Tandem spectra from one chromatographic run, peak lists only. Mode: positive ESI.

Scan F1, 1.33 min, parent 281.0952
|m/z|RelativeIntensity|
|:---|:---|
|50.053|38|
|64.019|44|
|72.932|41|
|90.977|99|
|96.068|101|
|108.052|50|
|123.967|48|
|216.951|85|
|281.095|999|

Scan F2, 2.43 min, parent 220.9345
|m/z|RelativeIntensity|
|:---|:---|
|52.920|30|
|53.910|30|
|58.065|47|
|85.928|32|
|90.977|999|
|102.992|42|
|119.049|39|
|122.894|38|
|203.064|225|

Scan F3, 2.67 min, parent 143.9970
|m/z|RelativeIntensity|
|:---|:---|
|56.965|24|
|72.081|42|
|84.960|999|
|100.112|379|
|102.970|77|
|103.956|32|
|114.115|59|
|120.024|24|
|121.966|102|

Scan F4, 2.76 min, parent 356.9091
|m/z|RelativeIntensity|
|:---|:---|
|54.951|48|
|55.006|54|
|57.017|56|
|90.977|999|
|117.973|55|
|142.009|58|
|157.930|57|
|220.934|641|
|232.014|57|
|238.984|62|
|275.345|64|
|288.921|224|

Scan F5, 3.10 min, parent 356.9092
|m/z|RelativeIntensity|
|:---|:---|
|57.059|29|
|70.959|39|
|76.932|36|
|90.977|999|
|220.934|631|
|230.026|39|
|266.317|35|
|277.982|36|
|288.922|206|
|304.364|38|
|320.729|42|

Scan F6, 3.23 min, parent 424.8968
|m/z|RelativeIntensity|
|:---|:---|
|61.947|47|
|90.977|999|
|125.972|60|
|182.042|65|
|190.015|57|
|220.935|556|
|221.938|90|
|251.990|56|
|255.021|69|
|288.922|228|
|329.662|72|
|365.668|77|

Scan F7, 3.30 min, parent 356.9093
|m/z|RelativeIntensity|
|:---|:---|
|57.965|33|
|90.977|999|
|220.934|774|
|249.076|50|
|251.829|55|
|288.922|323|
|346.150|46|

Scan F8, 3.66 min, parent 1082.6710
|m/z|RelativeIntensity|
|:---|:---|
|105.070|27|
|107.086|30|
|126.022|548|
|145.101|42|
|147.117|36|
|159.117|117|
|161.132|37|
|185.133|42|
|199.149|98|
|208.064|187|
|209.132|221|
|210.136|26|
|211.148|55|
|213.164|116|
|223.148|41|
|225.164|49|
|227.143|221|
|227.180|88|
|228.146|42|
|229.158|39|
|241.195|58|
|263.179|26|
|295.205|28|
|295.242|27|
|319.242|372|
|320.245|85|
|337.252|872|
|338.255|201|
|462.267|999|
|463.270|256|
|480.277|221|
|481.281|57|
|498.288|189|
|499.290|47|
|516.299|139|
|533.325|59|

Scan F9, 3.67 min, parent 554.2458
|m/z|RelativeIntensity|
|:---|:---|
|50.026|55|
|65.925|57|
|104.863|66|
|113.133|70|
|148.004|999|
|163.978|142|
|247.765|77|
|315.097|80|
|413.267|194|
|464.966|84|
|554.246|394|

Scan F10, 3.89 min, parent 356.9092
|m/z|RelativeIntensity|
|:---|:---|
|69.934|27|
|90.977|999|
|131.162|39|
|180.229|43|
|220.934|720|
|288.922|314|

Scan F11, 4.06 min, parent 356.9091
|m/z|RelativeIntensity|
|:---|:---|
|90.977|999|
|125.939|32|
|183.219|29|
|195.188|29|
|220.934|753|
|221.938|46|
|284.994|36|
|288.922|306|
|309.959|34|

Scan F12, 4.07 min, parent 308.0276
|m/z|RelativeIntensity|
|:---|:---|
|56.987|40|
|74.075|56|
|76.105|51|
|90.976|105|
|98.136|54|
|154.899|76|
|243.972|110|
|267.001|999|
|267.758|60|
|268.005|93|
|268.999|304|
|282.927|59|
|285.011|123|

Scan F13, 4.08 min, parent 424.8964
|m/z|RelativeIntensity|
|:---|:---|
|51.055|30|
|57.935|36|
|87.055|35|
|90.977|999|
|100.120|40|
|101.039|38|
|220.935|466|
|288.922|218|
|295.038|47|
|304.220|42|
|330.948|42|
|348.359|45|
|369.200|40|
|422.277|44|

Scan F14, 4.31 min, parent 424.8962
|m/z|RelativeIntensity|
|:---|:---|
|50.966|39|
|62.899|40|
|63.917|41|
|73.942|39|
|90.977|999|
|165.997|45|
|220.934|527|
|241.203|54|
|278.990|42|
|287.793|41|
|288.922|286|
|311.291|46|
|361.361|46|

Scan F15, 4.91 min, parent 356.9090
|m/z|RelativeIntensity|
|:---|:---|
|51.899|25|
|54.042|32|
|90.977|999|
|91.891|55|
|96.076|30|
|103.075|91|
|104.079|67|
|124.094|33|
|128.170|33|
|133.065|75|
|220.934|539|
|236.974|36|
|288.922|282|

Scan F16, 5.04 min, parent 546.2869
|m/z|RelativeIntensity|
|:---|:---|
|60.081|35|
|86.096|141|
|87.100|33|
|125.000|69|
|184.073|999|
|185.077|250|
|186.078|72|

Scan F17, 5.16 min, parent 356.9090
|m/z|RelativeIntensity|
|:---|:---|
|90.977|999|
|91.980|38|
|92.042|42|
|95.120|39|
|220.934|758|
|288.922|262|
|292.018|44|
|296.295|47|
|322.961|41|

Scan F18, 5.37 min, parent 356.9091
|m/z|RelativeIntensity|
|:---|:---|
|68.037|30|
|80.948|43|
|90.977|999|
|107.959|32|
|116.052|51|
|116.849|37|
|220.934|539|
|240.828|44|
|288.922|161|
|329.871|41|

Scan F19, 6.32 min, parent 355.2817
|m/z|RelativeIntensity|
|:---|:---|
|57.948|27|
|73.950|30|
|82.945|54|
|86.097|38|
|89.057|35|
|90.977|213|
|92.924|27|
|149.155|34|
|168.901|35|
|209.208|33|
|220.934|79|
|311.047|31|
|355.281|999|

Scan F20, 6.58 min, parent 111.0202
|m/z|RelativeIntensity|
|:---|:---|
|58.065|81|
|69.045|21|
|70.065|43|
|77.999|148|
|78.999|93|
|79.997|23|
|87.004|380|
|88.004|999|
|89.002|348|
|96.009|21|
|97.010|177|
|98.007|72|

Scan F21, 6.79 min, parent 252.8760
|m/z|RelativeIntensity|
|:---|:---|
|51.917|38|
|64.900|61|
|69.070|43|
|87.044|71|
|89.112|44|
|92.862|41|
|96.094|47|
|174.972|43|
|184.889|999|
|185.889|128|

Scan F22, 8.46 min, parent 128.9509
|m/z|RelativeIntensity|
|:---|:---|
|77.001|47|
|77.999|638|
|86.006|64|
|87.004|999|
|96.009|27|
|111.968|59|
|112.967|25|
|113.964|795|

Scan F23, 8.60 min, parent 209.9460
|m/z|RelativeIntensity|
|:---|:---|
|64.016|168|
|80.948|48|
|84.960|999|
|85.963|167|
|86.956|152|
|88.953|103|
|92.899|46|
|113.964|42|
|118.035|83|
|125.986|123|
|126.990|106|
|128.019|243|
|143.997|85|
|146.030|556|
|147.031|122|
|147.990|66|
|149.060|57|
|168.077|104|
|169.905|42|
|184.046|50|
|185.928|49|
|191.047|49|
|192.102|72|
|203.939|63|

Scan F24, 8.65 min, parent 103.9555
|m/z|RelativeIntensity|
|:---|:---|
|56.957|56|
|56.965|59|
|58.066|999|
|60.056|264|
|60.958|151|
|62.929|897|
|64.927|59|
|73.921|58|
|80.035|90|
|81.014|118|
|84.960|136|
|92.972|54|
|102.022|55|

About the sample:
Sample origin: Mus sp.
MS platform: Q Exactive
Run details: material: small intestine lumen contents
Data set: Mice GI lumen contents
